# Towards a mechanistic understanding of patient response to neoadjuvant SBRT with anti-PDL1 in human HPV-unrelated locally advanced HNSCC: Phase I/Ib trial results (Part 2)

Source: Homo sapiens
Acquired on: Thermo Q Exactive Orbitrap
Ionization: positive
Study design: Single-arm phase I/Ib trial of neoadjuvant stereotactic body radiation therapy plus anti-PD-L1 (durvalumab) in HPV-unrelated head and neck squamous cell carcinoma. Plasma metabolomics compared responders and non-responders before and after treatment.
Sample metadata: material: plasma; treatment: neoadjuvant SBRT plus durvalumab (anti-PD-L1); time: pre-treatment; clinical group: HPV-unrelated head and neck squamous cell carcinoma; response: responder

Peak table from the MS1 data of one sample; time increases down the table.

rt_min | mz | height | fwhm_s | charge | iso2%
1.73 | 130.065 | 2.5e5 | 2 | - | -
1.73 | 143.072 | 1.9e5 | 2 | - | -
1.73 | 226.012 | 1.5e5 | 12 | - | -
1.73 | 178.990 | 1.5e5 | 7 | - | -
1.73 | 276.180 | 1.4e5 | 1 | - | -
1.73 | 262.037 | 1.2e5 | 1 | - | -
1.73 | 181.988 | 1.1e5 | 6 | - | -
1.73 | 203.091 | 1.1e5 | 2 | - | -
1.73 | 112.520 | 1.0e5 | 6 | - | -
1.73 | 215.128 | 1.0e5 | 31 | - | -
1.73 | 160.076 | 7.7e4 | 1 | - | -
1.73 | 182.962 | 7.5e4 | 7 | - | -
1.73 | 208.190 | 6.8e4 | 3 | - | -
1.73 | 81.520 | 6.6e4 | 3 | - | -
1.73 | 155.994 | 6.3e4 | 51 | - | -
1.73 | 98.060 | 6.2e4 | 27 | - | -
1.73 | 166.991 | 6.2e4 | 7 | - | -
1.73 | 228.007 | 6.0e4 | 8 | - | -
1.73 | 150.027 | 5.5e4 | 7 | - | -
1.73 | 91.054 | 5.1e4 | 4 | - | -
1.73 | 112.076 | 5.0e4 | 2 | - | -
1.74 | 242.010 | 4.0e5 | 2 | - | -
1.74 | 147.065 | 3.7e5 | 1 | - | -
1.74 | 283.174 | 3.0e5 | 1 | - | -
1.74 | 231.120 | 1.9e5 | 1 | - | -
1.74 | 618.342 | 1.9e5 | 1 | 2 | -
1.74 | 287.032 | 1.8e5 | 2 | - | -
1.74 | 287.008 | 1.6e5 | 2 | - | -
1.74 | 283.014 | 1.5e5 | 2 | - | -
1.74 | 156.102 | 1.4e5 | 3 | - | -
1.74 | 83.049 | 1.3e5 | 2 | - | -
1.74 | 301.140 | 1.0e5 | 2 | - | -
1.74 | 110.522 | 8.0e4 | 4 | - | -
1.74 | 391.284 | 6.4e4 | 63 | - | -
1.74 | 81.070 | 5.9e4 | 10 | - | -
1.74 | 99.014 | 5.6e4 | 4 | - | -
1.74 | 123.080 | 4.2e5 | 1 | - | -
1.74 | 169.086 | 4.2e5 | 2 | - | -
1.74 | 505.906 | 3.5e5 | 1 | - | -
1.74 | 286.035 | 3.3e5 | 2 | - | -
1.74 | 151.075 | 2.6e5 | 2 | - | -
1.74 | 246.006 | 2.5e5 | 2 | - | -
1.74 | 245.099 | 2.2e5 | 1 | - | -
1.74 | 197.128 | 1.8e5 | 2 | - | -
1.74 | 229.118 | 1.4e5 | 2 | - | -
1.74 | 346.034 | 1.4e5 | 1 | - | -
1.74 | 191.029 | 1.3e5 | 1 | - | -
1.74 | 223.117 | 1.2e5 | 2 | - | -
1.74 | 283.037 | 9.5e4 | 1 | - | -
1.74 | 259.013 | 9.0e4 | 2 | - | -
1.74 | 268.175 | 8.3e4 | 1 | - | -
1.74 | 226.038 | 7.3e4 | 2 | - | -
1.74 | 160.983 | 6.3e4 | 4 | - | -
1.74 | 236.998 | 4.1e4 | 4 | - | -
1.74 | 73.065 | 3.8e4 | 26 | - | -
1.75 | 372.186 | 3.9e5 | 2 | - | -
1.75 | 227.175 | 2.8e5 | 1 | - | -
1.75 | 328.160 | 2.2e5 | 1 | - | -
1.75 | 201.110 | 2.0e5 | 2 | - | -
1.75 | 158.117 | 1.8e5 | 2 | - | -
1.75 | 242.034 | 1.5e5 | 6 | - | -
1.75 | 217.107 | 1.5e5 | 37 | - | -
1.75 | 227.010 | 1.3e5 | 8 | - | -
1.75 | 218.978 | 1.2e5 | 7 | - | -
1.75 | 115.075 | 1.2e5 | 2 | - | -
1.75 | 98.013 | 1.1e5 | 7 | - | -
1.75 | 199.096 | 1.1e5 | 2 | - | -
1.75 | 134.060 | 9.7e4 | 2 | - | -
1.75 | 167.107 | 9.3e4 | 4 | - | -
1.75 | 143.107 | 7.8e4 | 2 | - | -
1.75 | 110.060 | 6.7e4 | 2 | - | -
1.75 | 124.956 | 5.9e4 | 4 | - | -
1.75 | 200.012 | 4.5e4 | 3 | - | -
1.75 | 432.279 | 4.2e5 | 1 | - | -
1.75 | 130.159 | 3.0e5 | 2 | - | -
1.75 | 645.563 | 2.3e5 | 1 | - | -
1.75 | 416.212 | 1.8e5 | 2 | - | -
1.75 | 89.060 | 1.5e5 | 8 | - | -
1.75 | 183.010 | 1.5e5 | 4 | - | -
1.75 | 196.017 | 1.4e5 | 5 | - | -
1.75 | 138.995 | 1.1e5 | 4 | - | -
1.75 | 183.020 | 9.6e4 | 6 | - | -
1.75 | 173.081 | 9.4e4 | 3 | - | -
1.75 | 224.011 | 7.5e4 | 8 | - | -
1.75 | 190.050 | 5.4e4 | 14 | - | -
1.75 | 112.518 | 4.9e4 | 4 | - | -
1.75 | 165.091 | 4.8e4 | 3 | - | -
1.76 | 824.250 | 4.0e5 | 2 | - | -
1.76 | 769.499 | 3.4e5 | 2 | - | -
1.76 | 887.499 | 2.6e5 | 2 | - | -
1.76 | 486.864 | 2.6e5 | 1 | - | -
1.76 | 183.102 | 6.5e4 | 4 | - | -
1.76 | 380.255 | 5.2e4 | 1 | - | -
1.77 | 737.618 | 3.6e5 | 1 | - | -
1.77 | 808.715 | 2.7e5 | 1 | - | -
1.77 | 808.047 | 2.7e5 | 2 | - | -
1.77 | 721.468 | 2.6e5 | 2 | - | -
1.77 | 698.785 | 1.9e5 | 1 | - | -
1.77 | 829.699 | 1.9e5 | 2 | - | -
1.77 | 85.078 | 1.6e5 | 4 | - | -
1.77 | 213.112 | 1.2e5 | 1 | - | -
1.77 | 153.091 | 9.4e4 | 3 | - | -
1.77 | 737.730 | 3.8e5 | 1 | - | -
1.77 | 737.839 | 3.6e5 | 1 | - | -
1.77 | 287.100 | 2.2e5 | 1 | - | -
1.77 | 130.050 | 2.2e5 | 1 | - | -
1.78 | 328.232 | 3.5e5 | 1 | - | -
1.78 | 851.901 | 3.2e5 | 1 | - | -
1.78 | 826.874 | 2.4e5 | 2 | - | -
1.78 | 243.134 | 2.2e5 | 2 | - | -
1.78 | 372.259 | 3.8e5 | 1 | - | -
1.78 | 300.029 | 3.3e5 | 2 | - | -
1.78 | 824.606 | 3.0e5 | 2 | - | -
1.78 | 141.091 | 2.5e5 | 2 | - | -
1.78 | 781.050 | 2.1e5 | 2 | - | -
1.78 | 453.170 | 1.9e5 | 1 | - | -
1.79 | 304.047 | 4.2e5 | 2 | - | -
1.79 | 243.062 | 3.8e5 | 2 | - | -
1.79 | 300.052 | 3.6e5 | 2 | - | -
1.79 | 211.115 | 3.5e5 | 2 | - | -
1.79 | 780.883 | 3.5e5 | 2 | - | -
1.79 | 878.524 | 3.3e5 | 2 | - | -
1.79 | 416.284 | 2.5e5 | 1 | - | -
1.79 | 299.044 | 2.4e5 | 2 | - | -
1.79 | 171.138 | 2.3e5 | 2 | - | -
1.79 | 781.106 | 1.3e5 | 2 | - | -
1.79 | 156.102 | 3.7e5 | 1 | - | -
1.79 | 237.169 | 3.0e5 | 1 | - | -
1.79 | 167.070 | 1.6e5 | 2 | - | -
1.79 | 241.143 | 1.4e5 | 2 | - | -
1.80 | 281.195 | 3.5e5 | 1 | - | -
1.80 | 257.167 | 1.6e5 | 2 | - | -
1.80 | 225.088 | 3.6e5 | 1 | - | -
1.80 | 342.248 | 3.1e5 | 2 | - | -
1.80 | 167.047 | 1.5e5 | 1 | - | -
1.80 | 90.526 | 1.0e5 | 2 | - | -
1.80 | 242.034 | 9.0e4 | 2 | - | -
1.80 | 130.086 | 6.9e4 | 5 | - | -
1.80 | 152.070 | 6.7e4 | 5 | - | -
1.81 | 386.274 | 3.8e5 | 1 | - | -
1.81 | 430.300 | 3.0e5 | 2 | - | -
1.81 | 204.123 | 1.8e5 | 2 | - | -
1.81 | 209.078 | 1.7e5 | 2 | - | -
1.81 | 385.219 | 1.1e5 | 1 | - | -
1.81 | 137.987 | 1.0e5 | 3 | - | -
1.81 | 171.099 | 8.6e4 | 5 | - | -
1.81 | 362.253 | 7.3e4 | 4 | - | -
1.82 | 201.112 | 3.6e5 | 2 | - | -
1.82 | 102.034 | 3.5e5 | 4 | - | -
1.82 | 332.243 | 2.9e5 | 2 | - | -
1.82 | 207.101 | 2.5e5 | 2 | - | -
1.82 | 518.352 | 2.3e5 | 2 | - | -
1.82 | 94.045 | 2.2e5 | 3 | - | -
1.82 | 241.104 | 2.2e5 | 1 | - | -
1.82 | 474.326 | 2.1e5 | 2 | - | -
1.82 | 110.522 | 2.0e5 | 4 | - | -
1.82 | 227.175 | 1.8e5 | 1 | - | -
1.82 | 161.096 | 1.7e5 | 1 | - | -
1.82 | 247.094 | 1.5e5 | 1 | - | -
1.82 | 195.101 | 1.5e5 | 3 | - | -
1.82 | 115.088 | 1.4e5 | 1 | - | -
1.82 | 211.144 | 1.2e5 | 3 | - | -
1.82 | 150.128 | 1.2e5 | 8 | - | -
1.82 | 136.076 | 1.1e5 | 5 | - | -
1.82 | 183.020 | 1.1e5 | 4 | - | -
1.82 | 279.083 | 1.1e5 | 1 | - | -
1.82 | 232.154 | 1.1e5 | 1 | - | -
1.82 | 257.138 | 9.9e4 | 2 | - | -
1.82 | 100.513 | 8.7e4 | 2 | - | -
1.82 | 636.758 | 8.5e4 | 3 | - | -
1.82 | 108.023 | 8.5e4 | 2 | - | -
1.82 | 73.065 | 7.6e4 | 3 | - | -
1.82 | 171.034 | 5.9e4 | 2 | - | -
1.82 | 123.055 | 5.8e4 | 2 | - | -
1.82 | 562.379 | 1.3e5 | 1 | - | -
1.82 | 169.977 | 8.5e4 | 3 | - | -
1.82 | 109.101 | 6.6e4 | 5 | - | -
1.83 | 113.017 | 4.1e5 | 3 | - | -
1.83 | 172.133 | 3.1e5 | 2 | - | -
1.83 | 143.107 | 2.6e5 | 2 | - | -
1.83 | 124.087 | 2.6e5 | 5 | - | -
1.83 | 134.060 | 2.3e5 | 2 | - | -
1.83 | 346.009 | 2.3e5 | 3 | - | -
1.83 | 181.988 | 1.7e5 | 3 | - | -
1.83 | 200.128 | 1.5e5 | 1 | - | -
1.83 | 138.995 | 1.5e5 | 3 | - | -
1.83 | 140.996 | 1.3e5 | 3 | - | -
1.83 | 400.271 | 1.1e5 | 1 | - | -
1.83 | 141.959 | 1.0e5 | 2 | - | -
1.83 | 123.040 | 1.0e5 | 4 | - | -
1.83 | 300.216 | 7.7e4 | 1 | - | -
1.83 | 199.988 | 7.5e4 | 2 | - | -
1.83 | 116.524 | 6.6e4 | 5 | - | -
1.83 | 184.133 | 6.0e4 | 1 | - | -
1.83 | 178.949 | 5.8e4 | 1 | - | -
1.83 | 167.998 | 4.2e5 | 4 | - | -
1.83 | 91.006 | 4.1e5 | 4 | - | -
1.83 | 174.957 | 3.7e5 | 2 | - | -
1.83 | 196.017 | 3.4e5 | 3 | - | -
1.83 | 183.010 | 3.2e5 | 3 | - | -
1.83 | 185.114 | 3.1e5 | 1 | - | -
1.83 | 659.834 | 3.1e5 | 2 | - | -
1.83 | 198.017 | 3.0e5 | 4 | - | -
1.83 | 226.012 | 2.8e5 | 3 | - | -
1.83 | 158.117 | 2.5e5 | 2 | - | -
1.83 | 255.159 | 2.4e5 | 1 | - | -
1.83 | 175.954 | 2.4e5 | 3 | - | -
1.83 | 190.979 | 2.3e5 | 3 | - | -
1.83 | 217.979 | 2.3e5 | 2 | - | -
1.83 | 74.096 | 2.2e5 | 4 | - | -
1.83 | 172.956 | 2.1e5 | 3 | - | -
1.83 | 312.216 | 2.1e5 | 2 | - | -
1.83 | 291.179 | 2.0e5 | 2 | - | -
1.83 | 464.191 | 2.0e5 | 1 | - | -
1.83 | 313.161 | 2.0e5 | 2 | - | -
1.83 | 89.507 | 1.9e5 | 9 | - | -
1.83 | 109.022 | 1.8e5 | 3 | - | -
1.83 | 139.018 | 1.8e5 | 3 | - | -
1.83 | 227.010 | 1.7e5 | 3 | - | -
1.83 | 88.112 | 1.6e5 | 3 | - | -
1.83 | 271.153 | 1.6e5 | 2 | - | -
1.83 | 218.978 | 1.6e5 | 3 | - | -
1.83 | 176.952 | 1.5e5 | 2 | - | -
1.83 | 224.011 | 1.5e5 | 2 | - | -
1.83 | 98.013 | 1.5e5 | 3 | - | -
1.83 | 167.013 | 1.4e5 | 3 | - | -
1.83 | 69.045 | 1.4e5 | 2 | - | -
1.83 | 143.981 | 1.4e5 | 3 | - | -
1.83 | 178.990 | 1.3e5 | 3 | - | -
1.83 | 210.128 | 1.2e5 | 5 | - | -
1.83 | 466.312 | 1.2e5 | 1 | - | -
1.83 | 172.975 | 1.2e5 | 2 | - | -
1.83 | 144.957 | 1.1e5 | 2 | - | -
1.83 | 228.007 | 1.1e5 | 2 | - | -
1.83 | 126.972 | 1.0e5 | 3 | - | -
1.83 | 124.956 | 1.0e5 | 3 | - | -
1.83 | 160.983 | 9.9e4 | 7 | - | -
1.83 | 614.776 | 9.6e4 | 6 | - | -
1.83 | 150.996 | 9.1e4 | 5 | - | -
1.83 | 98.961 | 8.8e4 | 2 | - | -
1.83 | 177.952 | 8.7e4 | 2 | - | -
1.83 | 399.177 | 8.2e4 | 1 | - | -
1.83 | 194.975 | 8.0e4 | 2 | - | -
1.83 | 182.022 | 7.6e4 | 2 | - | -
1.83 | 299.148 | 7.6e4 | 2 | - | -
1.83 | 209.013 | 7.3e4 | 2 | - | -
1.83 | 97.065 | 6.7e4 | 5 | - | -
1.83 | 133.033 | 6.3e4 | 2 | - | -
1.83 | 95.085 | 6.3e4 | 4 | - | -
1.83 | 112.967 | 6.1e4 | 2 | - | -
1.83 | 252.070 | 5.5e4 | 1 | - | -
1.83 | 391.284 | 5.3e4 | 2 | - | -
1.84 | 153.993 | 3.7e5 | 4 | - | -
1.84 | 181.086 | 2.2e5 | 2 | - | -
1.84 | 259.117 | 2.2e5 | 2 | - | -
1.84 | 200.070 | 1.7e5 | 2 | - | -
1.84 | 356.264 | 1.7e5 | 1 | - | -
1.84 | 153.138 | 1.6e5 | 9 | - | -
1.84 | 207.017 | 1.6e5 | 3 | - | -
1.84 | 302.232 | 1.5e5 | 1 | - | -
1.84 | 200.012 | 1.5e5 | 3 | - | -
1.84 | 132.035 | 1.4e5 | 4 | - | -
1.84 | 295.211 | 1.2e5 | 1 | - | -
1.84 | 192.976 | 1.1e5 | 4 | - | -
1.84 | 130.522 | 1.1e5 | 3 | - | -
1.84 | 165.091 | 1.0e5 | 4 | - | -
1.84 | 546.354 | 1.0e5 | 6 | - | -
1.84 | 152.995 | 9.7e4 | 3 | - | -
1.84 | 113.071 | 9.2e4 | 3 | - | -
1.84 | 193.122 | 8.4e4 | 4 | - | -
1.84 | 102.055 | 6.6e4 | 5 | - | -
1.84 | 90.055 | 6.2e4 | 6 | - | -
1.84 | 116.107 | 5.7e4 | 4 | - | -
1.84 | 69.069 | 2.6e5 | 2 | - | -
1.84 | 444.315 | 2.0e5 | 1 | - | -
1.84 | 251.185 | 1.9e5 | 2 | - | -
1.84 | 225.112 | 1.9e5 | 3 | - | -
1.84 | 400.289 | 1.8e5 | 2 | - | -
1.84 | 488.342 | 1.5e5 | 2 | - | -
1.84 | 429.292 | 1.4e5 | 2 | - | -
1.84 | 532.368 | 1.2e5 | 1 | - | -
1.84 | 127.112 | 9.3e4 | 5 | - | -
1.84 | 253.143 | 9.0e4 | 3 | - | -
1.84 | 718.279 | 8.8e4 | 3 | - | -
1.84 | 125.096 | 8.1e4 | 5 | - | -
1.84 | 115.075 | 7.1e4 | 4 | - | -
1.84 | 165.031 | 6.9e4 | 3 | - | -
1.85 | 244.011 | 2.4e5 | 2 | - | -
1.85 | 214.143 | 2.0e5 | 1 | - | -
1.85 | 242.011 | 1.9e5 | 2 | - | -
1.85 | 299.127 | 1.5e5 | 2 | - | -
1.85 | 171.101 | 7.3e4 | 2 | - | -
1.85 | 221.117 | 7.0e4 | 3 | - | -
1.85 | 585.270 | 4.2e5 | 1 | - | -
1.85 | 482.295 | 3.1e5 | 1 | - | -
1.85 | 513.247 | 2.9e5 | 1 | - | -
1.85 | 518.191 | 2.4e5 | 2 | - | -
1.85 | 186.059 | 2.2e5 | 2 | - | -
1.85 | 527.182 | 1.8e5 | 1 | - | -
1.85 | 471.277 | 1.3e5 | 1 | - | -
1.85 | 81.070 | 1.3e5 | 3 | - | -
1.85 | 358.258 | 1.3e5 | 1 | - | -
1.85 | 96.081 | 1.1e5 | 1 | - | -
1.85 | 557.165 | 1.0e5 | 1 | - | -
1.85 | 495.237 | 9.7e4 | 1 | - | -
1.85 | 252.112 | 9.2e4 | 2 | - | -
1.85 | 198.148 | 6.1e4 | 3 | - | -
1.85 | 259.153 | 4.7e4 | 2 | - | -
1.86 | 169.122 | 4.2e5 | 2 | - | -
1.86 | 137.132 | 4.0e5 | 3 | - | -
1.86 | 520.340 | 4.0e5 | 7 | - | -
1.86 | 514.185 | 2.8e5 | 2 | - | -
1.86 | 170.081 | 2.4e5 | 2 | - | -
1.86 | 482.323 | 2.3e5 | 4 | 1 | -
1.86 | 133.101 | 2.2e5 | 2 | - | -
1.86 | 185.059 | 2.1e5 | 2 | - | -
1.86 | 85.065 | 2.1e5 | 3 | - | -
1.86 | 277.101 | 2.0e5 | 2 | - | -
1.86 | 146.117 | 1.9e5 | 2 | - | -
1.86 | 380.255 | 1.6e5 | 9 | - | -
1.86 | 135.080 | 1.5e5 | 2 | - | -
1.86 | 578.139 | 1.5e5 | 1 | - | -
1.86 | 137.096 | 1.4e5 | 3 | - | -
1.86 | 123.117 | 1.4e5 | 3 | - | -
1.86 | 246.006 | 1.3e5 | 2 | - | -
1.86 | 166.045 | 1.2e5 | 2 | - | -
1.86 | 309.205 | 1.0e5 | 3 | - | -
1.86 | 336.077 | 1.0e5 | 2 | - | -
1.86 | 184.560 | 8.1e4 | 2 | - | -
1.86 | 86.060 | 6.9e4 | 9 | - | -
1.86 | 382.271 | 5.6e4 | 4 | - | -
1.86 | 105.953 | 4.2e5 | 2 | - | -
1.86 | 327.216 | 4.1e5 | 4 | 1 | -
1.86 | 184.073 | 3.6e5 | 6 | - | -
1.86 | 750.452 | 2.9e5 | 2 | 1 | -
1.86 | 392.698 | 2.5e5 | 2 | - | -
1.86 | 315.143 | 2.2e5 | 1 | - | -
1.86 | 287.033 | 1.7e5 | 2 | - | -
1.86 | 291.195 | 1.5e5 | 2 | - | -
1.86 | 371.110 | 1.4e5 | 2 | - | -
1.86 | 785.389 | 1.4e5 | 1 | - | -
1.86 | 267.120 | 1.3e5 | 1 | - | -
1.86 | 186.558 | 1.3e5 | 2 | - | -
1.86 | 334.185 | 1.2e5 | 3 | - | -
1.86 | 125.000 | 9.7e4 | 2 | - | -
1.86 | 132.055 | 9.5e4 | 8 | - | -
1.86 | 135.117 | 7.9e4 | 5 | - | -
1.86 | 182.558 | 7.8e4 | 1 | - | -
1.86 | 116.070 | 7.4e4 | 8 | - | -
1.86 | 583.384 | 6.1e4 | 1 | - | -
1.87 | 86.096 | 3.3e5 | 2 | - | -
1.87 | 227.127 | 2.3e5 | 2 | - | -
1.87 | 393.198 | 2.2e5 | 2 | - | -
1.87 | 391.698 | 1.5e5 | 1 | - | -
1.87 | 140.107 | 1.3e5 | 1 | - | -
1.87 | 145.122 | 7.5e4 | 4 | - | -
1.88 | 499.347 | 3.9e5 | 5 | - | -
1.88 | 850.468 | 3.9e5 | 2 | 1 | -
1.88 | 345.227 | 3.0e5 | 3 | - | -
1.88 | 209.117 | 2.5e5 | 3 | - | -
1.88 | 328.248 | 2.4e5 | 2 | - | -
1.88 | 303.180 | 1.7e5 | 2 | - | -
1.88 | 367.209 | 1.6e5 | 4 | - | -
1.88 | 507.232 | 1.4e5 | 1 | - | -
1.88 | 199.169 | 1.3e5 | 3 | - | -
1.88 | 190.979 | 1.0e5 | 2 | - | -
1.88 | 184.133 | 1.0e5 | 1 | - | -
1.88 | 772.465 | 5.9e4 | 3 | - | -
1.88 | 208.073 | 3.7e5 | 2 | - | -
1.88 | 89.507 | 1.6e5 | 3 | - | -
1.88 | 110.522 | 1.3e5 | 3 | - | -
1.88 | 295.648 | 1.2e5 | 2 | - | -
1.88 | 218.978 | 7.3e4 | 6 | - | -
1.88 | 120.025 | 7.1e4 | 4 | - | -
1.88 | 108.023 | 5.8e4 | 3 | - | -
1.88 | 211.132 | 5.4e4 | 1 | - | -
1.88 | 172.975 | 5.2e4 | 6 | - | -
1.88 | 242.982 | 5.1e4 | 3 | - | -
1.89 | 296.146 | 4.0e5 | 3 | 2 | -
1.89 | 91.006 | 2.6e5 | 5 | - | -
1.89 | 247.153 | 2.6e5 | 2 | - | -
1.89 | 524.298 | 2.2e5 | 4 | - | -
1.89 | 215.983 | 2.0e5 | 5 | - | -
1.89 | 269.135 | 1.8e5 | 2 | - | -
1.89 | 306.151 | 1.4e5 | 3 | - | -
1.89 | 109.022 | 1.2e5 | 4 | - | -
1.89 | 213.983 | 1.1e5 | 2 | - | -
1.89 | 301.164 | 1.1e5 | 2 | - | -
1.89 | 588.235 | 9.5e4 | 3 | - | -
1.89 | 217.979 | 9.2e4 | 3 | - | -
1.89 | 598.264 | 8.8e4 | 2 | 1 | -
1.89 | 299.148 | 8.4e4 | 2 | - | -
1.89 | 201.112 | 8.3e4 | 1 | - | -
1.89 | 456.330 | 8.2e4 | 1 | - | -
1.89 | 113.071 | 7.2e4 | 5 | - | -
1.89 | 140.996 | 6.4e4 | 5 | - | -
1.89 | 590.233 | 6.4e4 | 3 | - | -
1.89 | 125.071 | 6.1e4 | 3 | - | -
1.89 | 228.007 | 5.8e4 | 4 | - | -
1.89 | 85.077 | 5.5e4 | 4 | - | -
